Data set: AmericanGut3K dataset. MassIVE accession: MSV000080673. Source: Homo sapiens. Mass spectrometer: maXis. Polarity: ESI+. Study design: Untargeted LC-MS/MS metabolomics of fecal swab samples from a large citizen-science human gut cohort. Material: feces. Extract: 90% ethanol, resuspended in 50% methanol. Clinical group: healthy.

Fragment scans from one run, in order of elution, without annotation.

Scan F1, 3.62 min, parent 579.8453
89.0584 [0.949]
133.0849 [0.990]
144.0752 [0.195]
166.0892 [0.194]
177.1103 [0.625]
188.1039 [0.191]
210.1141 [0.264]
221.1353 [0.204]
232.1299 [0.312]
254.1432 [0.202]
276.1557 [0.264]
568.8550 [0.510]
569.3561 [0.317]
571.3315 [0.633]
571.8344 [0.435]
577.3675 [0.250]
577.8695 [0.243]
579.8453 [1.000]

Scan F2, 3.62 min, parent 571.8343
89.0589 [0.837]
90.0617 [0.073]
102.0685 [0.088]
133.0848 [1.000]
134.0886 [0.068]
155.0993 [0.083]
166.0904 [0.154]
177.1104 [0.382]
188.1037 [0.201]
199.1219 [0.073]
210.1175 [0.098]
221.1367 [0.275]
232.1279 [0.074]
243.1494 [0.139]
254.1429 [0.143]
265.1671 [0.094]
560.3476 [0.077]
568.8544 [0.132]

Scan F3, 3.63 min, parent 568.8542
87.0426 [0.079]
89.0583 [0.760]
133.0846 [1.000]
134.0873 [0.087]
144.0774 [0.077]
166.0886 [0.119]
177.1113 [0.652]
188.1022 [0.157]
199.1240 [0.131]
210.1143 [0.123]
221.1388 [0.319]
232.1262 [0.097]
243.1498 [0.111]
254.1430 [0.105]
265.1642 [0.138]
560.3402 [0.076]
567.3001 [0.115]
568.8507 [0.140]

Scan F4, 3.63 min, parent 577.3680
87.0431 [0.109]
89.0585 [0.580]
133.0848 [1.000]
144.0763 [0.254]
166.0916 [0.107]
177.1109 [0.419]
193.0463 [0.100]
210.1165 [0.107]
221.1368 [0.254]
232.1276 [0.146]
254.1390 [0.099]
265.1650 [0.096]
276.1529 [0.095]
568.8552 [0.586]
569.3535 [0.300]
571.3345 [0.382]
571.8316 [0.206]
577.3676 [0.341]

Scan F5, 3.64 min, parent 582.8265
80.0542 [0.099]
89.0589 [0.720]
133.0845 [0.866]
134.0881 [0.121]
144.0779 [0.119]
155.0979 [0.135]
177.1109 [0.503]
188.1043 [0.108]
193.0487 [0.120]
221.1371 [0.173]
254.1418 [0.133]
571.3311 [0.498]
571.8345 [0.227]
579.3162 [0.121]
579.8448 [0.479]
580.3479 [0.375]
580.8440 [0.203]
582.8259 [1.000]

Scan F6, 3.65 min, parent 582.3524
87.0424 [0.117]
89.0586 [0.706]
102.0667 [0.110]
133.0850 [1.000]
155.0985 [0.145]
166.0903 [0.081]
175.0945 [0.087]
177.1112 [0.718]
199.1265 [0.239]
221.1384 [0.359]
232.1305 [0.080]
243.1509 [0.167]
276.1545 [0.084]
571.3336 [0.313]
571.8331 [0.122]
572.3354 [0.111]
579.8460 [0.307]
580.3458 [0.269]

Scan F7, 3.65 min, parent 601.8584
89.0588 [0.771]
133.0848 [0.823]
144.0750 [0.109]
166.0883 [0.172]
177.1103 [0.360]
188.1037 [0.138]
221.1387 [0.134]
254.1460 [0.187]
265.1638 [0.102]
276.1556 [0.112]
590.8704 [0.347]
591.3691 [0.417]
593.3472 [0.496]
593.8520 [0.306]
594.3470 [0.133]
599.3806 [0.322]
599.8787 [0.360]
601.8575 [1.000]

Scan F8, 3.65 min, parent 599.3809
80.0544 [0.117]
89.0582 [0.886]
133.0846 [1.000]
144.0764 [0.191]
155.0959 [0.119]
166.0892 [0.147]
177.1106 [0.452]
188.1010 [0.147]
221.1375 [0.239]
232.1267 [0.123]
254.1408 [0.228]
590.8677 [0.558]
591.3676 [0.473]
591.8702 [0.154]
593.3474 [0.487]
593.8505 [0.229]
594.3419 [0.102]
599.3819 [0.457]

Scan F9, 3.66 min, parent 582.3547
87.0427 [0.142]
89.0584 [0.943]
90.0598 [0.068]
102.0679 [0.092]
117.0905 [0.088]
124.0804 [0.108]
131.0693 [0.067]
133.0850 [1.000]
134.0863 [0.091]
155.0975 [0.203]
177.1107 [0.599]
199.1247 [0.211]
221.1370 [0.288]
243.1524 [0.152]
265.1658 [0.134]
309.1853 [0.069]
579.8403 [0.095]
580.3439 [0.080]

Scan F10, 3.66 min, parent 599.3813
80.0548 [0.081]
89.0585 [0.752]
124.0789 [0.116]
133.0852 [1.000]
144.0767 [0.128]
166.0903 [0.157]
177.1113 [0.473]
188.1041 [0.085]
210.1156 [0.107]
221.1382 [0.125]
232.1286 [0.114]
254.1452 [0.089]
590.8687 [0.443]
591.3698 [0.390]
591.8707 [0.135]
593.3453 [0.441]
593.8452 [0.125]
599.3810 [0.361]

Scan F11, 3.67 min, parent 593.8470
87.0421 [0.135]
89.0591 [0.866]
90.0609 [0.073]
133.0850 [1.000]
144.0767 [0.114]
155.0994 [0.077]
166.0886 [0.156]
177.1114 [0.649]
188.1010 [0.132]
199.1242 [0.089]
210.1161 [0.151]
221.1382 [0.351]
232.1267 [0.140]
243.1507 [0.109]
265.1652 [0.136]
309.1886 [0.075]
590.8630 [0.108]
591.3656 [0.102]

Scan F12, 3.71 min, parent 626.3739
80.0550 [0.096]
89.0583 [0.529]
124.0787 [0.067]
133.0848 [0.572]
144.0751 [0.085]
177.1106 [0.389]
199.1244 [0.080]
221.1389 [0.245]
243.1497 [0.070]
265.1625 [0.109]
541.0085 [0.067]
615.3616 [0.137]
615.8649 [0.077]
622.0240 [0.063]
623.0314 [1.000]
623.8727 [0.432]
624.0304 [0.294]
624.3719 [0.327]

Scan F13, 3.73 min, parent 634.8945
89.0589 [0.906]
131.0684 [0.093]
133.0848 [1.000]
144.0750 [0.108]
177.1109 [0.591]
188.1012 [0.111]
199.1256 [0.135]
210.1143 [0.184]
221.1366 [0.288]
232.1276 [0.103]
243.1488 [0.119]
254.1422 [0.149]
265.1646 [0.207]
274.1813 [0.086]
295.6896 [0.099]
626.3815 [0.120]
633.3413 [0.104]
634.8943 [0.465]

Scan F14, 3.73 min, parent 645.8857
87.0427 [0.109]
89.0582 [0.689]
133.0845 [1.000]
144.0768 [0.173]
166.0913 [0.103]
177.1112 [0.508]
221.1371 [0.164]
243.1532 [0.090]
265.1634 [0.086]
634.8909 [0.238]
635.3946 [0.218]
635.8976 [0.092]
637.3703 [0.286]
637.8687 [0.203]
643.4059 [0.380]
643.9107 [0.289]
644.0093 [0.095]
645.8842 [0.981]

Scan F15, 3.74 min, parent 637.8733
87.0424 [0.198]
89.0590 [0.635]
117.0909 [0.109]
124.0813 [0.130]
133.0839 [1.000]
144.0753 [0.140]
166.0881 [0.126]
177.1113 [0.458]
188.1015 [0.127]
199.1255 [0.203]
210.1156 [0.108]
221.1367 [0.241]
232.1288 [0.128]
309.1908 [0.122]
634.8942 [0.340]
635.4003 [0.221]
635.8898 [0.101]
637.8665 [0.100]

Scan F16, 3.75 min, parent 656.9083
89.0585 [1.000]
131.0685 [0.098]
133.0837 [0.849]
134.0875 [0.145]
166.0919 [0.078]
177.1115 [0.466]
178.1172 [0.080]
188.1016 [0.069]
199.1229 [0.072]
221.1373 [0.247]
232.1340 [0.099]
243.1480 [0.164]
265.1581 [0.154]
309.1880 [0.076]
648.3988 [0.113]
653.3808 [0.071]
655.3532 [0.111]
656.9095 [0.408]

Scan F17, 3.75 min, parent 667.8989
89.0585 [0.603]
133.0849 [0.691]
144.0775 [0.105]
166.0902 [0.157]
177.1099 [0.360]
178.1156 [0.075]
193.0489 [0.087]
221.1368 [0.163]
265.1638 [0.071]
648.3983 [0.072]
656.9075 [0.293]
657.4080 [0.251]
657.9172 [0.103]
659.3835 [0.289]
659.8949 [0.158]
665.4225 [0.684]
665.9213 [0.439]
667.8974 [1.000]

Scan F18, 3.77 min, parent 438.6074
80.0529 [0.140]
89.0581 [0.706]
90.0617 [0.043]
102.0677 [0.241]
111.0677 [0.051]
124.0799 [0.215]
133.0851 [1.000]
144.0755 [0.150]
146.0933 [0.101]
155.0972 [0.101]
166.0908 [0.171]
175.0940 [0.046]
177.1098 [0.281]
188.1023 [0.151]
199.1222 [0.093]
221.1386 [0.191]
265.3041 [0.047]
283.1777 [0.086]

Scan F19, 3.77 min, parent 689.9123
87.0428 [0.083]
89.0587 [0.466]
102.0685 [0.076]
133.0842 [0.561]
144.0741 [0.088]
166.0854 [0.148]
177.1105 [0.378]
221.1367 [0.075]
657.3602 [0.080]
678.9215 [0.301]
679.4263 [0.257]
679.9237 [0.151]
681.3954 [0.108]
681.8997 [0.195]
682.4036 [0.113]
687.4362 [0.503]
687.9341 [0.266]
689.9106 [1.000]

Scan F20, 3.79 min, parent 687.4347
89.0587 [0.832]
133.0853 [0.934]
134.0836 [0.081]
144.0765 [0.186]
146.0937 [0.107]
175.0962 [0.159]
177.1123 [0.333]
188.0985 [0.086]
221.1401 [0.164]
239.1428 [0.080]
265.1602 [0.131]
397.2482 [0.109]
678.9225 [0.559]
679.4288 [0.249]
679.9204 [0.127]
681.4001 [0.277]
681.8911 [0.110]
687.4367 [1.000]

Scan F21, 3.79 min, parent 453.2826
80.0530 [0.127]
87.0416 [0.073]
89.0585 [0.903]
102.0672 [0.309]
107.0676 [0.066]
124.0799 [0.272]
133.0851 [1.000]
134.0858 [0.098]
144.0766 [0.078]
146.0944 [0.125]
155.0983 [0.252]
166.0898 [0.140]
177.1124 [0.604]
199.1210 [0.135]
210.1165 [0.091]
221.1398 [0.252]
243.1533 [0.082]
265.1653 [0.091]

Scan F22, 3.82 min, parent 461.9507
80.0543 [0.311]
87.0407 [0.102]
89.0588 [0.901]
102.0673 [0.292]
124.0792 [0.299]
131.0693 [0.086]
133.0851 [1.000]
134.0895 [0.116]
146.0933 [0.194]
155.0970 [0.224]
168.1056 [0.092]
175.0936 [0.058]
177.1114 [0.396]
190.1198 [0.057]
199.1218 [0.136]
221.1374 [0.123]
239.1526 [0.047]
327.2008 [0.076]

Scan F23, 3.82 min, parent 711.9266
89.0581 [0.445]
124.0811 [0.100]
133.0847 [1.000]
144.0747 [0.148]
146.0928 [0.116]
177.1116 [0.464]
210.1182 [0.095]
221.1373 [0.375]
243.1519 [0.088]
265.1644 [0.140]
700.9372 [0.095]
701.4362 [0.181]
701.9377 [0.090]
703.4102 [0.212]
703.9149 [0.128]
709.4504 [0.451]
709.9484 [0.289]
711.9269 [0.441]

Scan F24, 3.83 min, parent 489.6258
80.0547 [0.125]
87.0438 [0.117]
89.0584 [0.879]
102.0673 [0.220]
124.0804 [0.182]
133.0848 [1.000]
144.0784 [0.127]
146.0934 [0.128]
155.0981 [0.244]
166.0896 [0.122]
168.1050 [0.058]
177.1115 [0.497]
188.1024 [0.122]
199.1242 [0.135]
210.1165 [0.093]
221.1358 [0.193]
232.1273 [0.075]
254.1417 [0.060]

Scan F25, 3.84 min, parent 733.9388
87.0462 [0.124]
89.0588 [0.621]
133.0851 [0.603]
134.0869 [0.076]
146.0928 [0.070]
155.1016 [0.065]
175.0983 [0.079]
177.1120 [0.342]
221.1397 [0.155]
265.1674 [0.059]
722.9528 [0.236]
723.4523 [0.179]
723.9517 [0.150]
725.4216 [0.223]
725.9219 [0.124]
731.4615 [0.501]
731.9593 [0.473]
733.9393 [1.000]

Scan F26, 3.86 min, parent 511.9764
80.0535 [0.138]
87.0426 [0.111]
89.0584 [0.985]
102.0666 [0.192]
124.0802 [0.235]
133.0850 [1.000]
134.0864 [0.069]
144.0762 [0.228]
155.0977 [0.183]
166.0883 [0.165]
177.1111 [0.605]
188.1015 [0.220]
199.1242 [0.183]
210.1144 [0.187]
221.1368 [0.356]
232.1303 [0.080]
243.1493 [0.123]
265.1624 [0.075]

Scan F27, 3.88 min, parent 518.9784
80.0534 [0.178]
87.0423 [0.157]
89.0587 [0.994]
102.0665 [0.264]
124.0797 [0.183]
133.0853 [1.000]
144.0764 [0.169]
146.0934 [0.184]
155.0983 [0.334]
166.0892 [0.214]
177.1110 [0.689]
188.1020 [0.166]
199.1265 [0.153]
210.1152 [0.144]
221.1385 [0.318]
243.1496 [0.093]
254.1395 [0.095]
265.1627 [0.153]

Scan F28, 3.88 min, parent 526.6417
80.0545 [0.065]
87.0424 [0.072]
89.0587 [1.000]
102.0663 [0.108]
124.0802 [0.170]
133.0848 [0.884]
144.0768 [0.142]
155.0999 [0.124]
166.0895 [0.248]
177.1114 [0.518]
188.1020 [0.254]
199.1246 [0.131]
210.1163 [0.202]
221.1369 [0.208]
232.1295 [0.116]
243.1521 [0.129]
254.1434 [0.143]
276.1561 [0.073]

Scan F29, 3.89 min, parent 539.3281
87.0427 [0.132]
89.0588 [0.884]
102.0660 [0.123]
124.0794 [0.150]
133.0846 [1.000]
144.0752 [0.225]
166.0900 [0.259]
177.1102 [0.498]
188.1031 [0.156]
199.1246 [0.267]
210.1151 [0.246]
221.1369 [0.330]
232.1291 [0.300]
243.1506 [0.143]
254.1414 [0.199]
265.1617 [0.114]
276.1549 [0.143]
535.3078 [0.218]

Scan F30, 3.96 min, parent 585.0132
87.0426 [0.108]
89.0587 [0.858]
102.0667 [0.098]
124.0797 [0.150]
133.0847 [1.000]
144.0763 [0.188]
155.0980 [0.159]
166.0898 [0.196]
177.1114 [0.616]
188.1026 [0.180]
210.1165 [0.213]
221.1370 [0.347]
232.1280 [0.107]
243.1514 [0.165]
254.1424 [0.147]
265.1629 [0.116]
579.3323 [0.110]
585.0078 [0.149]

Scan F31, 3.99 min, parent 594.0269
80.0536 [0.089]
87.0424 [0.135]
89.0589 [0.745]
102.0668 [0.146]
124.0799 [0.182]
133.0848 [1.000]
146.0927 [0.134]
155.0981 [0.296]
168.1059 [0.059]
177.1111 [0.726]
178.1143 [0.060]
188.1027 [0.069]
199.1240 [0.296]
210.1158 [0.073]
221.1366 [0.348]
232.1282 [0.059]
243.1503 [0.146]
265.1628 [0.131]

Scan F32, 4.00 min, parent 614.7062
87.0427 [0.146]
89.0588 [0.920]
102.0661 [0.109]
124.0798 [0.137]
133.0843 [1.000]
144.0751 [0.213]
155.0990 [0.123]
166.0884 [0.243]
177.1105 [0.700]
188.1004 [0.240]
199.1241 [0.152]
221.1361 [0.341]
232.1307 [0.110]
243.1523 [0.104]
254.1432 [0.165]
265.1632 [0.117]
608.6877 [0.108]
612.7045 [0.143]

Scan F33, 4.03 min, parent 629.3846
87.0428 [0.138]
89.0586 [0.895]
102.0666 [0.146]
124.0798 [0.184]
133.0847 [1.000]
146.0924 [0.138]
155.0977 [0.205]
166.0882 [0.162]
177.1114 [0.807]
188.1019 [0.283]
199.1238 [0.284]
210.1140 [0.145]
221.1377 [0.411]
232.1296 [0.142]
243.1508 [0.194]
265.1616 [0.217]
621.7061 [0.139]
627.3813 [0.142]

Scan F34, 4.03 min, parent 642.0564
87.0427 [0.126]
89.0587 [0.817]
117.0889 [0.117]
124.0796 [0.211]
133.0852 [1.000]
144.0752 [0.106]
146.0932 [0.120]
155.0983 [0.166]
166.0901 [0.155]
177.1111 [0.545]
188.1027 [0.108]
199.1237 [0.225]
221.1366 [0.281]
243.1501 [0.147]
265.1642 [0.120]
636.3838 [0.118]
636.7152 [0.125]
642.0597 [0.099]

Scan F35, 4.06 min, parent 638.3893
80.0533 [0.161]
87.0421 [0.197]
89.0586 [0.851]
102.0668 [0.163]
117.0905 [0.112]
124.0794 [0.167]
133.0846 [1.000]
134.0883 [0.074]
146.0928 [0.157]
155.0981 [0.226]
168.1060 [0.093]
175.0969 [0.068]
177.1111 [0.820]
190.1214 [0.086]
199.1238 [0.365]
221.1374 [0.479]
243.1519 [0.189]
265.1643 [0.126]

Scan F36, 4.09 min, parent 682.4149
80.0534 [0.094]
87.0425 [0.185]
89.0590 [0.772]
102.0668 [0.132]
117.0896 [0.097]
124.0798 [0.169]
131.0693 [0.096]
133.0847 [1.000]
144.0770 [0.113]
146.0931 [0.138]
155.0984 [0.125]
166.0907 [0.106]
177.1116 [0.653]
199.1241 [0.150]
210.1147 [0.085]
221.1378 [0.333]
243.1496 [0.178]
265.1650 [0.150]

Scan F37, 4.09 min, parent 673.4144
80.0539 [0.116]
89.0589 [0.984]
102.0660 [0.161]
124.0796 [0.198]
131.0714 [0.127]
133.0846 [1.000]
146.0930 [0.119]
166.0882 [0.175]
168.1079 [0.104]
177.1111 [0.726]
188.1039 [0.142]
199.1252 [0.240]
221.1372 [0.262]
243.1505 [0.213]
254.1419 [0.137]
265.1635 [0.144]
671.4024 [0.134]
671.7479 [0.135]

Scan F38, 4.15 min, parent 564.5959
80.0536 [0.185]
87.0428 [0.150]
89.0586 [0.901]
102.0669 [0.219]
124.0797 [0.279]
133.0848 [1.000]
144.0765 [0.137]
146.0931 [0.175]
155.0977 [0.237]
166.0893 [0.213]
168.1055 [0.110]
177.1113 [0.654]
188.1020 [0.119]
199.1243 [0.151]
210.1159 [0.140]
221.1374 [0.295]
232.1292 [0.125]
265.1628 [0.110]

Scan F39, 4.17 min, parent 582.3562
80.0539 [0.141]
87.0427 [0.153]
89.0586 [0.933]
102.0667 [0.201]
124.0794 [0.279]
133.0849 [1.000]
144.0765 [0.140]
146.0928 [0.179]
155.0983 [0.210]
166.0891 [0.119]
168.1064 [0.104]
177.1108 [0.649]
188.1031 [0.132]
199.1242 [0.179]
210.1153 [0.107]
221.1381 [0.318]
243.1514 [0.128]
265.1644 [0.110]

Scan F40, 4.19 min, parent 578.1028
80.0538 [0.195]
87.0428 [0.162]
89.0587 [0.891]
102.0666 [0.281]
117.0906 [0.084]
124.0802 [0.309]
131.0693 [0.082]
133.0849 [1.000]
146.0930 [0.203]
155.0979 [0.315]
168.1062 [0.159]
177.1111 [0.721]
188.1022 [0.075]
190.1200 [0.066]
199.1246 [0.239]
221.1372 [0.271]
243.1500 [0.115]
265.1637 [0.109]

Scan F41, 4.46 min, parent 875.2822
80.0535 [0.114]
87.0426 [0.204]
89.0587 [0.753]
102.0670 [0.178]
117.0899 [0.152]
124.0799 [0.192]
131.0693 [0.110]
133.0848 [1.000]
146.0931 [0.188]
155.0993 [0.125]
168.1059 [0.091]
175.0960 [0.087]
177.1113 [0.575]
199.1249 [0.159]
221.1378 [0.353]
243.1512 [0.215]
265.1628 [0.250]
309.1900 [0.118]

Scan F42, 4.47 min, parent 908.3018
87.0426 [0.198]
89.0587 [0.757]
102.0666 [0.144]
117.0898 [0.165]
124.0800 [0.221]
131.0694 [0.096]
133.0847 [1.000]
146.0927 [0.180]
155.0987 [0.157]
168.1055 [0.139]
175.0951 [0.120]
177.1109 [0.750]
199.1242 [0.209]
212.1332 [0.093]
221.1372 [0.464]
243.1513 [0.243]
265.1643 [0.259]
309.1886 [0.158]

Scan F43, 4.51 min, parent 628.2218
80.0541 [0.202]
87.0428 [0.188]
89.0587 [0.901]
102.0669 [0.285]
117.0897 [0.101]
124.0800 [0.389]
131.0685 [0.065]
133.0851 [1.000]
146.0932 [0.290]
155.0983 [0.227]
168.1063 [0.197]
175.0954 [0.063]
177.1114 [0.634]
190.1195 [0.097]
199.1244 [0.198]
221.1379 [0.247]
243.1507 [0.099]
265.1636 [0.088]

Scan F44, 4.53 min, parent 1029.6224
87.0427 [0.238]
89.0587 [0.823]
117.0896 [0.128]
124.0807 [0.131]
133.0852 [1.000]
144.0775 [0.105]
146.0933 [0.105]
166.0892 [0.157]
177.1119 [0.589]
221.1380 [0.120]
265.1649 [0.111]
1025.6273 [0.095]
1026.6318 [0.105]
1026.8802 [0.163]
1027.1245 [0.139]
1027.3743 [0.159]
1027.8569 [0.118]
1028.1107 [0.180]

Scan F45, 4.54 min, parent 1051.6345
87.0428 [0.145]
89.0589 [0.773]
117.0906 [0.115]
124.0793 [0.139]
133.0853 [1.000]
144.0764 [0.126]
166.0885 [0.155]
177.1115 [0.454]
221.1392 [0.175]
1047.6368 [0.168]
1048.3956 [0.117]
1048.6344 [0.152]
1048.8821 [0.298]
1049.1353 [0.268]
1049.3854 [0.285]
1049.6293 [0.155]
1049.8717 [0.149]
1050.1299 [0.218]

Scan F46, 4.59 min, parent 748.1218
80.0536 [0.245]
87.0434 [0.246]
89.0585 [0.826]
102.0661 [0.130]
117.0906 [0.179]
124.0797 [0.309]
133.0847 [1.000]
144.0766 [0.099]
146.0944 [0.181]
155.0987 [0.161]
166.0895 [0.137]
168.1066 [0.161]
177.1110 [0.612]
188.1003 [0.127]
199.1263 [0.105]
221.1378 [0.329]
243.1498 [0.174]
265.1660 [0.128]

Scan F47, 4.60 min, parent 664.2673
80.0539 [0.135]
87.0427 [0.245]
89.0590 [0.739]
102.0664 [0.277]
117.0897 [0.108]
124.0796 [0.332]
133.0850 [1.000]
146.0934 [0.279]
155.0984 [0.232]
166.0900 [0.118]
168.1064 [0.171]
177.1113 [0.659]
188.1035 [0.136]
190.1184 [0.134]
199.1246 [0.184]
221.1375 [0.322]
243.1522 [0.103]
265.1627 [0.144]

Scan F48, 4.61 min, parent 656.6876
80.0542 [0.279]
87.0428 [0.184]
89.0586 [0.951]
102.0670 [0.435]
124.0798 [0.388]
131.0674 [0.117]
133.0848 [1.000]
144.0767 [0.125]
146.0923 [0.312]
155.0982 [0.248]
166.0897 [0.157]
168.1063 [0.229]
177.1109 [0.767]
188.1027 [0.122]
199.1258 [0.260]
221.1380 [0.299]
243.1515 [0.173]
265.1648 [0.172]

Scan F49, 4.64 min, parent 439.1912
85.0168 [0.060]
159.1090 [0.067]
177.1325 [0.064]
211.0954 [0.057]
233.0858 [0.060]
237.1441 [0.107]
243.1499 [0.064]
247.1672 [0.067]
259.1199 [0.091]
317.1286 [0.079]
319.1634 [0.095]
377.1817 [0.093]
379.1326 [0.079]
379.1691 [0.093]
382.1581 [0.072]
436.1614 [0.074]
436.6695 [0.069]
439.1971 [1.000]

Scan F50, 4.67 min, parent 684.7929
80.0532 [0.147]
87.0427 [0.209]
89.0587 [1.000]
102.0666 [0.354]
117.0897 [0.135]
124.0792 [0.482]
133.0846 [0.925]
144.0793 [0.132]
146.0931 [0.281]
155.0988 [0.279]
166.0888 [0.101]
168.1072 [0.161]
175.0955 [0.130]
177.1117 [0.783]
199.1244 [0.192]
221.1381 [0.353]
243.1510 [0.159]
265.1689 [0.106]

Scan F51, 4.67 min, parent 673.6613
80.0535 [0.163]
87.0423 [0.245]
89.0584 [1.000]
90.0637 [0.096]
102.0670 [0.248]
117.0887 [0.135]
124.0796 [0.484]
131.0685 [0.148]
133.0838 [0.893]
146.0927 [0.344]
155.0973 [0.322]
168.1063 [0.209]
175.0948 [0.109]
177.1108 [0.732]
199.1246 [0.189]
221.1375 [0.287]
243.1502 [0.120]
265.1591 [0.112]

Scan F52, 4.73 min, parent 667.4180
80.0546 [0.170]
87.0425 [0.229]
89.0592 [0.990]
102.0685 [0.351]
117.0903 [0.101]
124.0798 [0.402]
131.0680 [0.119]
133.0852 [1.000]
144.0771 [0.212]
146.0930 [0.271]
155.0978 [0.178]
166.0888 [0.115]
168.1064 [0.143]
177.1103 [0.456]
193.0508 [0.121]
199.1239 [0.122]
221.1374 [0.281]
243.1514 [0.181]

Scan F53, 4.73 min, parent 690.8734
80.0536 [0.132]
87.0427 [0.335]
89.0589 [1.000]
102.0667 [0.128]
117.0918 [0.146]
124.0793 [0.279]
133.0855 [0.979]
146.0930 [0.449]
155.0964 [0.122]
166.0891 [0.232]
168.1034 [0.135]
175.0959 [0.118]
177.1115 [0.618]
190.1195 [0.104]
212.1354 [0.121]
221.1368 [0.394]
243.1481 [0.167]
254.1429 [0.164]

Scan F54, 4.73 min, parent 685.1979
80.0530 [0.231]
87.0437 [0.218]
89.0582 [1.000]
102.0679 [0.306]
117.0885 [0.143]
124.0786 [0.152]
133.0842 [0.863]
146.0922 [0.385]
168.1089 [0.179]
177.1117 [0.622]
188.1024 [0.101]
190.1186 [0.120]
199.1239 [0.107]
221.1359 [0.174]
243.1501 [0.194]
254.1432 [0.113]
265.1612 [0.104]
331.2013 [0.094]

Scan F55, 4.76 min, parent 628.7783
87.0423 [0.167]
89.0584 [1.000]
102.0668 [0.179]
117.0926 [0.135]
124.0785 [0.444]
133.0843 [0.839]
146.0932 [0.266]
155.1002 [0.165]
166.0890 [0.206]
168.1066 [0.197]
177.1102 [0.952]
188.0992 [0.129]
190.1202 [0.215]
210.1174 [0.202]
221.1367 [0.421]
243.1577 [0.131]
265.1659 [0.164]
309.1895 [0.292]

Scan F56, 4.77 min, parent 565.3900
89.0596 [0.102]
102.0677 [0.043]
133.0847 [0.098]
177.1107 [0.040]
563.3779 [1.000]
565.3821 [0.053]

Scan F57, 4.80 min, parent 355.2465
118.0669 [0.600]
144.9619 [0.400]
147.0707 [0.620]
153.0311 [0.580]
165.0703 [0.560]
170.9942 [0.400]
184.0900 [0.900]
216.0961 [0.480]
232.9598 [0.720]
247.2406 [0.500]
249.1493 [0.440]
273.2106 [0.480]
293.1835 [0.600]
297.0877 [1.000]
335.0820 [0.760]
337.1646 [0.460]
337.2331 [0.440]
353.0745 [0.600]

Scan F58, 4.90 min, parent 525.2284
80.0554 [0.088]
133.0804 [0.113]
145.1046 [0.083]
153.1237 [0.081]
155.1013 [0.072]
161.1369 [0.079]
177.1138 [0.120]
203.1448 [0.212]
243.1322 [0.081]
313.1228 [0.077]
368.6986 [0.070]
376.1978 [0.083]
386.2080 [0.077]
465.2151 [0.178]
486.2767 [0.081]
499.3069 [0.070]
511.0165 [0.074]
525.2311 [1.000]

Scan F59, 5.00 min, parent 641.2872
89.0597 [0.190]
133.0854 [0.303]
146.0920 [0.129]
188.1129 [0.167]
189.1662 [0.109]
193.0480 [0.194]
243.1487 [0.116]
323.1493 [0.129]
323.8667 [0.139]
330.9985 [0.129]
343.1303 [1.000]
344.1368 [0.367]
393.2015 [0.116]
404.3052 [0.122]
608.2053 [0.146]
611.8019 [0.126]
628.7004 [0.150]
641.2881 [0.146]

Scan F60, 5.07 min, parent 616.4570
228.9095 [0.433]
229.9207 [0.412]
241.9421 [0.326]
245.9355 [1.000]
246.9184 [0.479]
247.9317 [0.445]
267.9412 [0.384]
269.9348 [0.442]
274.9320 [0.518]
289.9445 [0.436]
290.9255 [0.433]
309.9490 [0.436]
351.9601 [0.326]
393.9753 [0.774]
413.9792 [0.344]
477.9872 [0.326]
540.0051 [0.591]
616.4576 [0.524]

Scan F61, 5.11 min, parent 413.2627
126.1329 [0.143]
135.0585 [0.140]
136.8827 [0.081]
149.1362 [0.124]
157.0269 [0.075]
177.0293 [0.081]
206.0222 [0.075]
255.0072 [0.085]
257.1233 [0.085]
265.1206 [0.091]
331.2253 [0.078]
343.1378 [0.091]
351.1741 [0.156]
378.3542 [0.104]
385.1924 [0.081]
395.3015 [0.104]
411.1946 [0.234]
413.2627 [1.000]

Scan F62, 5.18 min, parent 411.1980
86.0983 [0.081]
97.0662 [0.081]
149.1313 [0.103]
160.0918 [0.134]
209.1134 [0.061]
231.1385 [0.070]
291.1367 [0.089]
291.1649 [0.067]
300.0771 [0.064]
331.1559 [0.087]
343.1315 [0.064]
351.1801 [0.095]
352.1802 [0.061]
367.1735 [0.061]
368.1866 [0.061]
378.2668 [0.067]
409.2161 [0.145]
411.2030 [1.000]

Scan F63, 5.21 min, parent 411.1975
119.0841 [0.114]
125.0942 [0.080]
149.1305 [0.175]
167.0162 [0.066]
180.9941 [0.058]
197.0592 [0.072]
209.1517 [0.103]
240.9868 [0.064]
291.1449 [0.111]
292.1641 [0.117]
349.2112 [0.122]
349.3484 [0.072]
350.2025 [0.109]
351.0606 [0.066]
351.1825 [0.215]
407.1209 [0.093]
409.2212 [0.469]
411.2020 [1.000]

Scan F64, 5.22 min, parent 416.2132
119.0846 [1.000]
120.0888 [0.065]
135.0794 [0.153]
277.0061 [0.057]
391.1452 [0.069]

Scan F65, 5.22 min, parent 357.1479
153.0865 [0.084]
163.1472 [0.066]
172.0139 [0.054]
187.0228 [0.072]
226.0840 [0.087]
240.9927 [0.078]
267.1121 [0.048]
267.7899 [0.102]
285.1294 [0.060]
332.1856 [0.072]
355.2570 [0.096]
357.1465 [1.000]

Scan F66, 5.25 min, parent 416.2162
119.0843 [1.000]
120.0867 [0.127]
135.0794 [0.134]

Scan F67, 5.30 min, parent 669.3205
89.0599 [0.076]
102.0678 [0.067]
133.0852 [0.082]
190.0912 [0.084]
295.1693 [0.065]
335.1684 [0.100]
341.8582 [0.095]
343.1362 [0.122]
357.1448 [1.000]
357.1960 [0.065]
357.7181 [0.078]
358.1475 [0.182]
359.1466 [0.107]
370.2193 [0.067]
375.1625 [0.096]
383.7443 [0.076]
667.3221 [0.091]
669.3152 [0.116]

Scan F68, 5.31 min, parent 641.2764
80.0539 [0.194]
89.0593 [0.267]
133.0852 [0.295]
177.1090 [0.215]
199.1473 [0.312]
235.7955 [0.149]
327.1908 [0.142]
401.1950 [0.149]
461.2063 [0.160]
579.2683 [0.222]
580.2671 [0.142]
581.2316 [0.153]
581.2679 [0.281]
582.2610 [0.229]
583.2536 [0.167]
619.4275 [0.146]
639.2908 [0.285]
641.2798 [1.000]

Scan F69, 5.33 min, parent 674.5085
89.0581 [0.675]
117.0860 [0.513]
124.0807 [0.812]
133.0837 [0.900]
175.0951 [0.700]
177.1148 [0.725]
231.1352 [0.400]
234.1478 [0.400]
259.1463 [0.513]
265.1598 [0.400]
343.1342 [0.650]
357.1415 [0.875]
358.1521 [0.462]
375.2184 [0.425]
551.4019 [0.500]
562.5126 [0.587]
671.3256 [0.425]
674.5104 [1.000]

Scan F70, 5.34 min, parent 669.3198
89.0587 [0.189]
124.0807 [0.056]
131.0694 [0.058]
149.1303 [0.060]
166.0950 [0.065]
190.1144 [0.061]
221.1404 [0.056]
233.1238 [0.060]
265.1643 [0.108]
309.1652 [0.068]
335.1631 [0.055]
339.3970 [0.079]
357.1469 [1.000]
358.1436 [0.144]
453.2856 [0.066]
461.1162 [0.055]
467.2932 [0.066]
667.3217 [0.058]

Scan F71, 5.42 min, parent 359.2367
119.0832 [0.095]
135.1185 [0.168]
181.1178 [0.057]
189.1202 [0.076]
191.1737 [0.070]
219.1270 [0.060]
229.1911 [0.060]
237.0795 [0.123]
261.0931 [0.066]
276.2018 [0.079]
282.2487 [0.111]
283.1935 [0.117]
315.1736 [0.073]
334.8841 [0.092]
357.1445 [1.000]
357.2611 [0.066]
357.2901 [0.066]
359.2340 [0.516]

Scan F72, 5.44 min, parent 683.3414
85.0983 [0.083]
89.0549 [0.076]
106.0582 [0.076]
117.0890 [0.073]
133.0840 [0.140]
168.1142 [0.131]
279.2314 [0.078]
307.2445 [0.071]
336.1698 [0.089]
357.1458 [1.000]
358.1519 [0.092]
371.1640 [0.218]
372.1699 [0.138]
619.2755 [0.085]
624.3048 [0.106]
679.4631 [0.101]
680.0478 [0.080]
680.4473 [0.177]

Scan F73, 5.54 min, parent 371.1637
89.0624 [0.070]
91.0576 [0.059]
121.1025 [0.109]
129.0511 [0.053]
190.1710 [0.101]
215.1628 [0.067]
223.1143 [0.078]
241.8226 [0.067]
250.9099 [0.073]
268.0655 [0.056]
291.1118 [0.089]
325.3437 [0.089]
328.2039 [0.156]
346.2183 [0.137]
347.2027 [0.095]
348.9989 [0.070]
355.2254 [0.061]
371.1602 [1.000]

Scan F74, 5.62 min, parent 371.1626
79.0222 [0.047]
125.1017 [0.097]
128.0643 [0.078]
163.1449 [0.055]
172.0521 [0.093]
191.1826 [0.100]
228.0685 [0.052]
233.0968 [0.050]
236.0501 [0.068]
247.9206 [0.070]
252.9247 [0.090]
292.0878 [0.075]
306.2067 [0.057]
330.9411 [0.050]
331.2140 [0.075]
347.2092 [0.055]
352.2829 [0.060]
371.1632 [1.000]
